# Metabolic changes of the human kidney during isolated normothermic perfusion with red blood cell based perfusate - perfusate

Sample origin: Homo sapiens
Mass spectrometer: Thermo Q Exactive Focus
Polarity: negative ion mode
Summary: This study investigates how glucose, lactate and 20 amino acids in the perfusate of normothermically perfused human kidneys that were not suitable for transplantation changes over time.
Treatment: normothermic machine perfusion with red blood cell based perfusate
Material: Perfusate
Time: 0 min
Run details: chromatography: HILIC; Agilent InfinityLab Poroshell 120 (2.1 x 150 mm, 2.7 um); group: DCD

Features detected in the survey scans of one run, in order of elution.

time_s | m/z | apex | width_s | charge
1051 | 125.900 | 4.0e4 | 8 | -
1051 | 175.020 | 1.1e5 | 1 | -
1052 | 78.958 | 1.4e5 | 6 | -
1053 | 118.999 | 4.3e4 | 4 | -
1053 | 175.018 | 1.4e5 | 8 | -
1053 | 115.040 | 1.4e5 | 131 | -
1055 | 78.958 | 1.3e5 | 8 | -
1055 | 276.887 | 5.4e4 | 37 | -
1057 | 174.895 | 1.4e5 | 4 | -
1057 | 175.016 | 6.4e4 | 1 | -
1057 | 119.001 | 5.2e4 | 5 | -
1058 | 125.900 | 3.8e4 | 8 | -
1059 | 76.970 | 6.3e4 | 4 | -
1059 | 115.007 | 2.0e5 | 29 | 1
1061 | 78.958 | 1.5e5 | 9 | -
1061 | 174.907 | 3.1e4 | 31 | -
1061 | 174.894 | 1.4e5 | 4 | -
1061 | 175.020 | 7.7e4 | 2 | -
1061 | 119.071 | 3.1e4 | 2 | -
1063 | 175.018 | 1.3e5 | 2 | -
1063 | 228.008 | 3.2e4 | 5 | -
1063 | 76.970 | 6.4e4 | 2 | -
1065 | 76.970 | 6.9e4 | 4 | -
1065 | 125.900 | 4.1e4 | 9 | -
1065 | 174.895 | 1.4e5 | 5 | -
1065 | 119.000 | 5.6e4 | 3 | -
1066 | 136.991 | 6.2e4 | 39 | -
1066 | 105.019 | 1.4e5 | 333 | -
1067 | 118.999 | 5.3e4 | 5 | -
1068 | 78.958 | 1.2e5 | 6 | -
1069 | 174.892 | 7.0e4 | 2 | -
1069 | 125.900 | 3.6e4 | 3 | -
1070 | 175.018 | 1.4e5 | 14 | -
1070 | 78.958 | 1.4e5 | 9 | -
1071 | 76.970 | 5.9e4 | 3 | -
1072 | 119.069 | 5.9e4 | 6 | -
1073 | 113.024 | 3.0e4 | 48 | -
1074 | 174.894 | 1.3e5 | 5 | -
1074 | 175.020 | 1.0e5 | 1 | -
1074 | 119.000 | 5.3e4 | 8 | -
1074 | 119.071 | 4.1e4 | 2 | -
1074 | 78.958 | 1.2e5 | 5 | -
1074 | 175.015 | 5.6e4 | 1 | -
1076 | 130.060 | 3.1e4 | 3 | -
1076 | 174.899 | 4.7e4 | 9 | -
1076 | 119.069 | 5.4e4 | 7 | -
1077 | 136.991 | 6.4e4 | 9 | -
1078 | 92.034 | 2.5e5 | 33 | -
1078 | 78.958 | 1.4e5 | 19 | -
1079 | 78.959 | 8.8e4 | 2 | -
1079 | 159.102 | 5.1e4 | 448 | -
1080 | 76.970 | 6.7e4 | 9 | -
1081 | 125.900 | 3.4e4 | 12 | -
1083 | 175.019 | 1.2e5 | 3 | -
1083 | 119.070 | 5.1e4 | 3 | -
1084 | 174.899 | 3.7e4 | 9 | -
1084 | 174.893 | 1.1e5 | 6 | -
1084 | 76.970 | 6.2e4 | 4 | -
1084 | 125.900 | 3.3e4 | 11 | -
1085 | 118.999 | 5.3e4 | 4 | -
1085 | 78.959 | 1.4e5 | 5 | -
1086 | 124.040 | 6.6e4 | 240 | -
1088 | 174.895 | 1.3e5 | 7 | -
1088 | 119.000 | 5.2e4 | 3 | -
1088 | 115.040 | 1.3e5 | 104 | -
1089 | 174.899 | 3.4e4 | 4 | -
1092 | 119.001 | 5.1e4 | 4 | -
1093 | 76.970 | 6.3e4 | 1 | -
1093 | 228.009 | 3.2e4 | 26 | -
1093 | 119.069 | 5.4e4 | 13 | -
1093 | 137.035 | 3.0e4 | 40 | -
1094 | 74.033 | 4.1e4 | 459 | -
1095 | 125.900 | 3.6e4 | 11 | -
1096 | 76.970 | 6.5e4 | 5 | -
1096 | 256.871 | 5.9e4 | 219 | -
1098 | 174.894 | 1.2e5 | 11 | -
1099 | 175.020 | 1.0e5 | 3 | -
1101 | 119.000 | 5.4e4 | 15 | -
1101 | 76.970 | 8.2e4 | 4 | -
1103 | 174.897 | 6.9e4 | 3 | -
1103 | 119.070 | 5.0e4 | 4 | -
1103 | 119.001 | 3.8e4 | 5 | -
1104 | 174.899 | 3.8e4 | 5 | -
1105 | 360.958 | 8.5e4 | 255 | -
1105 | 76.970 | 7.2e4 | 5 | -
1105 | 78.958 | 1.2e5 | 25 | -
1107 | 95.980 | 1.8e5 | 63 | -
1108 | 76.970 | 6.9e4 | 7 | -
1109 | 245.015 | 1.2e5 | 301 | -
1110 | 174.895 | 9.0e4 | 7 | -
1110 | 175.020 | 8.3e4 | 24 | -
1110 | 125.900 | 3.7e4 | 11 | -
1112 | 335.848 | 3.9e4 | 37 | -
1112 | 125.899 | 3.1e4 | 5 | -
1114 | 276.879 | 8.2e4 | 311 | -
1114 | 372.970 | 4.0e4 | 56 | -
1115 | 334.848 | 2.0e5 | 54 | -
1115 | 412.826 | 4.1e4 | 22 | -
1115 | 156.005 | 1.9e5 | 513 | -
1115 | 288.082 | 6.6e4 | 54 | -
1115 | 434.832 | 3.9e4 | 59 | -
1116 | 114.936 | 4.3e4 | 118 | -
1116 | 76.970 | 7.9e4 | 3 | -
1116 | 228.009 | 3.0e4 | 13 | -
1117 | 174.893 | 7.9e4 | 10 | -
1117 | 125.900 | 3.3e4 | 5 | -
1117 | 342.947 | 4.6e4 | 164 | -
1118 | 332.084 | 1.6e5 | 437 | -
1118 | 384.903 | 3.4e4 | 29 | -
1118 | 256.939 | 3.2e4 | 42 | -
1118 | 467.047 | 3.4e4 | 20 | -
1120 | 420.924 | 3.1e4 | 41 | -
1120 | 353.859 | 5.0e4 | 52 | -
1121 | 76.970 | 8.6e4 | 4 | -
1122 | 140.986 | 1.0e5 | 202 | -
1122 | 173.072 | 6.5e4 | 279 | -
1122 | 167.987 | 4.7e4 | 269 | -
1122 | 125.900 | 4.0e4 | 7 | -
1122 | 79.956 | 3.1e4 | 7 | -
1123 | 76.970 | 7.7e4 | 3 | -
1123 | 430.836 | 6.5e4 | 42 | -
1123 | 349.098 | 8.5e4 | 349 | -
1123 | 390.878 | 6.6e4 | 36 | -
1124 | 288.949 | 3.3e4 | 55 | -
1124 | 293.997 | 3.9e4 | 46 | -
1125 | 253.933 | 9.7e4 | 55 | -
1125 | 294.993 | 1.4e5 | 58 | -
1126 | 306.926 | 3.5e4 | 57 | -
1127 | 125.900 | 3.5e4 | 6 | -
1127 | 76.970 | 9.7e4 | 2 | -
1127 | 148.973 | 4.1e4 | 123 | -
1128 | 228.004 | 1.0e5 | 291 | -
1128 | 229.001 | 8.8e4 | 275 | -
1128 | 298.894 | 4.2e4 | 37 | -
1128 | 92.034 | 2.2e5 | 59 | -
1128 | 78.959 | 7.4e4 | 22 | -
1129 | 180.900 | 8.8e4 | 340 | -
1129 | 236.920 | 7.9e4 | 62 | -
1129 | 235.922 | 1.1e5 | 61 | -
1129 | 408.888 | 1.0e5 | 44 | -
1130 | 368.944 | 7.2e4 | 54 | -
1130 | 205.035 | 6.7e4 | 211 | -
1130 | 372.867 | 4.3e4 | 36 | -
1130 | 76.970 | 9.2e4 | 3 | -
1130 | 324.937 | 6.6e4 | 69 | -
1130 | 428.910 | 4.8e4 | 35 | -
1132 | 76.970 | 8.9e4 | 4 | -
1132 | 313.900 | 5.2e4 | 33 | -
1132 | 117.056 | 3.7e4 | 162 | -
1132 | 202.035 | 3.6e4 | 202 | -
1133 | 254.931 | 7.2e4 | 54 | -
1134 | 119.000 | 5.1e4 | 4 | -
1135 | 175.020 | 5.2e4 | 3 | -
1135 | 294.890 | 1.5e5 | 56 | -
1135 | 331.910 | 7.8e4 | 54 | -
1135 | 424.077 | 4.2e4 | 108 | -
1135 | 254.938 | 4.5e4 | 47 | -
1135 | 356.907 | 4.4e4 | 46 | -
1136 | 136.991 | 7.2e4 | 158 | -
1136 | 125.900 | 4.5e4 | 15 | -
1136 | 156.012 | 6.6e4 | 384 | -
1136 | 122.025 | 3.3e4 | 26 | -
1136 | 110.975 | 3.5e4 | 72 | -
1137 | 343.994 | 1.7e5 | 59 | 1
1137 | 157.005 | 1.1e5 | 466 | -
1137 | 314.897 | 4.0e4 | 35 | -
1137 | 79.956 | 3.2e4 | 11 | -
1137 | 196.895 | 8.5e4 | 229 | -
1137 | 119.001 | 4.3e4 | 3 | -
1137 | 190.035 | 4.0e4 | 54 | -
1138 | 265.147 | 7.8e4 | 83 | 1
1140 | 119.069 | 5.1e4 | 10 | -
1140 | 96.960 | 9.0e4 | 63 | -
1141 | 76.970 | 1.1e5 | 9 | -
1141 | 168.980 | 1.5e5 | 350 | -
1141 | 78.958 | 6.9e4 | 9 | -
1142 | 174.893 | 4.6e4 | 4 | -
1142 | 388.893 | 4.0e4 | 43 | -
1143 | 348.103 | 1.4e5 | 455 | -
1143 | 350.860 | 4.1e4 | 56 | -
1143 | 309.174 | 3.4e4 | 53 | -
1145 | 174.894 | 4.4e4 | 7 | -
1146 | 78.958 | 5.7e4 | 10 | -
1147 | 125.900 | 3.9e4 | 14 | -
1147 | 175.020 | 3.7e4 | 3 | -
1147 | 119.070 | 4.4e4 | 4 | -
1147 | 76.970 | 9.6e4 | 3 | -
1147 | 119.001 | 4.8e4 | 5 | -
1148 | 167.983 | 2.2e5 | 365 | -
1148 | 118.999 | 4.3e4 | 4 | -
1149 | 119.069 | 4.8e4 | 4 | -
1149 | 111.000 | 5.9e4 | 332 | -
1149 | 125.900 | 3.7e4 | 4 | -
1150 | 78.959 | 4.3e4 | 4 | -
1151 | 213.963 | 4.7e4 | 75 | -
1151 | 119.000 | 4.6e4 | 6 | -
1151 | 174.894 | 3.2e4 | 5 | -
1152 | 270.888 | 4.5e4 | 59 | -
1152 | 112.955 | 4.2e4 | 94 | -
1152 | 79.956 | 3.2e4 | 10 | -
